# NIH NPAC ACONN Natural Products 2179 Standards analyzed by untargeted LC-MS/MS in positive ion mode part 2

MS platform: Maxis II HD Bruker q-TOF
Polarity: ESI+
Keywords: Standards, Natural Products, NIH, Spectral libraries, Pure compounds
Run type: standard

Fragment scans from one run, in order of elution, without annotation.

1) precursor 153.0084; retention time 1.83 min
78.9966	25
81.0184	4
90.9756	5
96.9838	4
97.0079	100
101.0138	19
104.9929	29
106.9727	8
109.0113	17
110.0189	26
120.9885	6
122.9556	6
122.9715	11
123.0078	6
123.9788	6
123.9992	5
126.0104	4
126.9982	5
138.9991	15
140.9799	36
141.0159	40
141.9806	6

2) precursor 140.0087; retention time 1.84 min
78.9969	76
79.0222	12
80.9919	26
88.9921	12
97.0073	100
99.0056	53
102.9453	7
108.9697	18
108.9977	12
110.0078	12
111.9917	8
112.0231	8
115.0132	17
117.0136	8
118.0055	13
118.9923	25
119.0190	17
120.9854	7
123.9788	10
124.9577	8
127.9887	14
131.9953	9

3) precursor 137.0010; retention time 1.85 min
73.9851	5
77.9869	27
79.0198	4
84.9707	4
86.0031	39
86.9164	6
86.9735	6
86.9935	100
87.9974	7
88.0972	6
95.0100	93
95.0459	5
95.9137	5
95.9992	78
96.1152	6
97.0065	18
99.0055	16
100.0209	6
104.0144	76
107.9910	5
116.0045	14
120.9678	6

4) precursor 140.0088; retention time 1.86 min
78.9955	15
79.0169	5
80.9939	15
88.9911	16
96.9688	9
97.0072	100
99.0013	39
104.9696	6
104.9913	7
105.9699	9
106.9551	7
108.9633	13
109.0083	16
111.0020	5
117.0143	18
118.9948	10
119.0147	17
120.9875	8
122.9728	7
123.9750	5
124.9645	44
125.0300	6

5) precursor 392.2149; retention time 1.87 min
72.0811	11
79.0185	3
84.0763	4
111.8877	2
112.0384	15
112.0753	6
123.0437	40
139.0857	2
140.0707	48
141.0774	4
149.0578	5
165.0537	17
166.0576	3
211.1412	9
212.1485	3
222.1214	4
228.1660	3
235.0002	3
236.1284	20
236.9483	3
289.0321	2
392.2192	100

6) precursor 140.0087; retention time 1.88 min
76.9606	7
78.9966	33
80.9924	15
90.9879	5
96.9687	4
97.0083	100
99.0020	76
102.9787	5
104.9935	6
109.9759	4
110.0095	6
110.9820	7
115.0158	7
117.0147	20
118.0137	5
119.0138	11
124.9648	13
125.0028	5
125.9716	10
127.9500	10
128.9945	6
140.0112	4

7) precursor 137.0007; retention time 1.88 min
75.0277	5
76.9958	7
77.9886	10
86.0029	30
86.9517	7
86.9929	91
87.9272	4
89.0049	3
91.9671	3
95.0091	100
95.1258	3
95.9985	57
97.0072	6
99.0031	4
102.9535	4
104.0137	39
107.9973	3
114.9708	3
116.0046	9
116.9942	4
118.9918	4
125.0106	7

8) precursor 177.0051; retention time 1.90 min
76.9968	10
77.9863	5
78.9915	3
79.0199	3
86.0029	25
86.9988	12
87.9924	6
91.0551	4
95.0088	100
96.0057	27
97.0061	7
104.0143	56
105.0125	19
107.0001	3
108.9942	9
116.0054	23
117.0043	16
117.9993	6
125.0111	10
126.0095	8
146.0052	4
147.0065	10

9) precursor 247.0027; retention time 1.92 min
79.0189	4
87.9084	4
88.9516	3
90.9022	8
108.9135	5
120.9046	3
124.0881	3
125.0018	23
125.9712	10
140.9961	7
143.0114	55
143.9826	30
153.8930	23
157.0121	4
159.0060	100
168.9164	15
168.9918	50
171.9045	54
186.9278	75
187.0009	58
189.9160	11
204.9439	4

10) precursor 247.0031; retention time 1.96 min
90.9034	19
97.0034	7
118.9104	4
120.9784	3
124.9999	24
125.9720	8
126.9082	3
127.9940	4
140.9960	16
143.0110	57
143.9821	26
144.0131	3
153.8940	27
159.0065	100
166.9969	4
168.9161	38
168.9922	25
171.9026	32
171.9815	3
186.9272	62
187.0020	81
189.9173	15

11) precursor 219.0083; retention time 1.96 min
88.9925	4
89.9414	4
99.0050	12
110.9870	4
111.9948	4
125.9744	6
130.9673	4
135.0831	3
140.9956	7
143.9291	5
143.9837	33
144.9735	3
145.9783	4
152.9615	4
152.9885	7
158.8475	6
158.9535	15
159.0073	100
160.0063	5
161.0025	6
161.9962	8
185.0082	4

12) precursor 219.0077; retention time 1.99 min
79.0197	9
97.0073	15
101.9832	4
125.9701	9
126.9957	3
134.9554	3
140.9965	22
141.9915	3
142.9748	5
143.9326	5
143.9821	49
150.9540	4
157.0047	7
158.9143	3
158.9547	14
159.0061	100
160.0191	4
176.9727	3
190.9743	3
201.0138	3
203.9906	4
219.0109	16

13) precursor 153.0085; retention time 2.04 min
78.9967	43
79.0200	7
87.9037	9
88.9928	12
90.9490	8
97.0068	100
101.0139	36
104.9564	10
104.9944	22
108.9878	12
109.0149	8
110.0191	59
115.0207	7
118.0195	27
122.9703	14
123.0080	30
123.9769	10
124.9831	12
132.0144	10
140.9791	48
141.0162	30
141.9892	23

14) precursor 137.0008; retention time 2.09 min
69.9875	3
77.9868	21
85.9842	7
86.0027	36
86.9927	100
87.9887	3
91.1192	2
95.0090	91
95.9978	57
96.1134	3
99.0235	3
99.0749	2
102.9612	7
104.0143	46
105.0153	2
108.0125	3
116.0058	20
117.0046	2
118.9943	6
120.9717	3
121.0028	3
125.0092	8

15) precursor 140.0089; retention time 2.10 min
78.9605	26
78.9957	52
79.0240	25
80.9908	23
88.9893	21
93.9771	12
95.0080	8
97.0059	100
99.0019	59
106.9533	18
109.9105	19
109.9585	13
110.0038	38
117.0134	28
118.9941	11
119.0124	7
122.9208	10
123.9787	21
124.9623	60
125.9459	6
125.9721	33
135.0176	8

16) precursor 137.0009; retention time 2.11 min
76.9985	4
77.9858	10
86.0037	13
86.9920	55
93.0594	3
95.0089	100
95.9984	66
96.0633	6
96.9902	2
97.0045	6
101.9988	3
102.0842	2
104.0132	40
105.0154	3
109.9863	4
113.0205	4
114.0818	3
116.0070	18
117.9875	2
118.0270	4
118.9456	3
125.0094	8

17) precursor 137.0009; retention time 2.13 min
76.9977	5
77.9885	22
86.0026	18
86.0317	4
86.9929	52
87.9971	8
95.0093	100
95.9986	49
97.0044	7
99.0044	4
102.9516	6
103.9904	3
104.0145	28
105.0133	3
106.9970	2
107.1295	2
107.9932	3
116.0045	13
118.9240	3
120.9638	4
120.9959	3
125.0105	5

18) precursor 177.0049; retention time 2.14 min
76.9973	6
77.9885	6
79.0222	4
86.0026	38
86.9962	13
87.9976	6
91.0533	4
95.0088	100
96.0053	26
97.0027	11
104.0145	70
105.0111	9
106.0115	6
108.9956	4
109.9888	5
116.0064	37
117.0031	18
117.9997	11
125.0127	12
126.0085	15
146.0069	5
147.0047	9

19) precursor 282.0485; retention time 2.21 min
98.9737	53
102.9707	16
117.0331	22
119.0291	9
119.0505	85
120.0523	12
134.9798	15
134.9985	25
142.9993	15
147.0435	100
167.0325	14
173.0105	17
177.0047	28
177.0557	12
187.0160	10
194.9998	30
197.0386	13
207.0259	9
209.0198	18
214.1085	16
237.0140	19
249.0653	9

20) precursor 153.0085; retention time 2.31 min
78.9924	13
79.0175	5
90.9437	5
90.9789	13
97.0067	100
100.0063	4
101.0133	32
104.9932	12
106.9916	5
107.0457	4
108.9877	5
109.0111	6
109.0750	5
110.0186	14
111.0184	4
118.9904	5
122.9685	12
123.0105	10
126.9984	4
140.9801	27
141.0141	19
150.9692	4

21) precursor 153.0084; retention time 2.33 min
78.9979	68
79.0206	4
97.0073	100
100.9952	11
101.0132	10
104.9962	23
106.1355	10
107.9813	5
108.9942	12
109.0384	6
110.0266	11
110.0567	4
114.0076	4
118.0151	18
123.0075	7
128.0325	6
132.0308	6
139.0012	17
140.9793	30
141.0187	54
141.9874	26
150.9646	9

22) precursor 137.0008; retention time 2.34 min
74.0134	7
76.9986	14
77.9868	43
78.0137	5
86.0042	34
86.9652	4
86.9921	86
87.9263	9
87.9954	4
95.0086	97
95.0697	6
95.9994	100
97.0045	12
98.0041	7
99.0003	3
102.9529	12
104.0155	98
108.0139	5
113.0174	4
116.0072	39
118.9490	3
125.0112	11

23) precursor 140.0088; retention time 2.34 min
78.9963	13
80.9820	14
80.9938	30
88.9729	11
88.9897	10
92.9770	10
97.0078	100
98.9765	13
99.0015	83
107.9438	14
109.9407	9
110.0071	34
110.9841	11
122.9898	9
123.9766	11
124.9630	9
125.9736	9
127.9528	8
129.9693	20
132.9700	9

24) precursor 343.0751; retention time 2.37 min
91.0556	18
98.9755	27
116.9841	27
119.0484	22
147.0438	91
148.0468	12
158.9967	13
175.0398	23
177.0119	14
179.0710	21
192.0442	11
195.0007	13
207.0668	100
208.0660	14
221.0128	8
237.0298	10
239.0239	17
257.0344	29
281.0363	25
285.0363	7
299.0417	27
323.0412	9

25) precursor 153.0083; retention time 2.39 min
78.9951	28
79.0175	5
88.0120	5
90.9767	5
91.9872	5
97.0070	100
101.0137	26
104.9539	5
104.9939	5
106.9749	5
108.9889	7
109.0105	13
110.0186	24
118.0193	20
122.9716	11
123.0073	30
123.1140	4
127.0014	6
139.0020	10
140.9811	21
141.0174	25
141.9844	4

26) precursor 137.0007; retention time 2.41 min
73.9789	5
74.9773	6
76.9996	5
77.9867	31
86.0029	24
86.9923	86
87.9271	5
87.9952	9
90.9471	3
91.9877	4
95.0086	97
95.9986	100
97.0017	9
99.0031	5
102.9506	4
104.0142	53
108.0083	12
109.9931	3
116.0047	10
116.9957	5
120.9607	3
125.0110	9

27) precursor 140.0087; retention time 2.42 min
78.9951	42
80.9934	36
81.0216	13
86.0056	13
86.9933	12
97.0083	100
99.0062	76
101.9945	22
102.9915	4
106.9592	11
107.9616	5
108.9706	13
110.0046	16
115.0176	11
119.0147	8
122.9834	7
124.9648	57
125.0059	12
125.9824	9
127.9725	8

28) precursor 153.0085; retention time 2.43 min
74.9313	6
78.9960	42
88.9866	4
90.9784	8
95.0413	4
97.0075	100
104.9625	4
104.9968	20
108.9915	9
109.0115	11
110.0191	8
111.0225	4
118.0172	11
120.9909	6
122.9677	10
123.0073	8
137.9283	4
139.0004	12
140.9800	14
141.0147	30
141.9924	6
142.9936	4

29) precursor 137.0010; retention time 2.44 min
69.9861	5
77.0003	4
77.9873	19
78.0135	3
79.0171	4
80.0142	4
86.0038	19
86.9924	94
87.9971	6
93.9004	3
95.0093	100
95.0937	3
95.9996	57
97.0032	6
100.0016	3
100.9888	3
104.0143	38
105.0055	4
107.0023	3
116.0075	7
118.9915	3
121.9715	4

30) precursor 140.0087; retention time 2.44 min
76.9633	8
78.9594	5
78.9832	11
78.9980	38
87.9996	25
88.9934	13
96.9679	13
97.0082	70
99.0007	100
107.9576	11
108.9657	8
108.9961	12
109.9663	18
115.0182	13
117.0109	46
119.0148	17
122.1496	17
124.9325	7
124.9619	16
125.9748	23
135.9425	15
